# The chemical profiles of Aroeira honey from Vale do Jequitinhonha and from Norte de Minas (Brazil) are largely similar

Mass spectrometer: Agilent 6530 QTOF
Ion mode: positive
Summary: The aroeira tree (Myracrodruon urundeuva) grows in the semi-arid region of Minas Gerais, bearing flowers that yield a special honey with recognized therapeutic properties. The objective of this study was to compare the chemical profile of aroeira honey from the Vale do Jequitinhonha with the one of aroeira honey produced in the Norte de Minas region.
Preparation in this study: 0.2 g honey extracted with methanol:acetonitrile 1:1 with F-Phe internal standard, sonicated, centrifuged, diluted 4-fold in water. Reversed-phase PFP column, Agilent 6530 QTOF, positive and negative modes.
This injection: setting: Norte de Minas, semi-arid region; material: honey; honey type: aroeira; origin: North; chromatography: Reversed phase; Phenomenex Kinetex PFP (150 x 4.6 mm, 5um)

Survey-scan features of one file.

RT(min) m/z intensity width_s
7.87 275.110 2.4e3 12
7.87 455.118 2.2e3 5
7.87 292.118 2.1e3 3
7.88 319.130 3.6e3 16
7.88 192.104 1.6e3 10
7.89 342.097 4.7e3 4
7.89 472.180 1.9e3 5
7.89 366.155 1.9e3 3
7.89 419.097 1.6e3 4
7.90 473.129 2.4e3 4
7.91 297.242 3.1e3 6
7.91 279.160 1.7e3 21
7.91 579.292 1.6e3 2
7.91 245.081 1.2e3 3
7.91 131.930 4.5e3 130
7.91 286.109 3.6e3 4
7.91 329.172 2.5e3 7
7.91 315.158 2.0e3 5
7.92 522.161 1.4e3 5
7.92 353.304 1.4e3 44
7.93 146.061 2.9e3 5
7.93 133.928 2.2e3 30
7.93 305.104 1.4e3 14
7.93 338.143 1.2e3 8
7.94 393.298 2.0e3 36
7.94 205.050 1.9e3 5
7.94 233.043 1.4e3 6
7.94 427.155 1.2e3 5
7.95 363.120 3.2e3 4
7.95 273.038 2.9e3 4
7.95 387.163 2.6e3 5
7.95 289.091 1.6e3 20
7.95 167.035 1.2e3 24
7.96 337.141 5.4e3 20
7.96 118.917 2.7e3 4
7.96 349.140 2.2e3 4
7.96 341.146 1.9e3 4
7.96 143.034 1.8e3 29
7.96 245.094 1.2e3 3
7.96 151.076 3.9e3 5
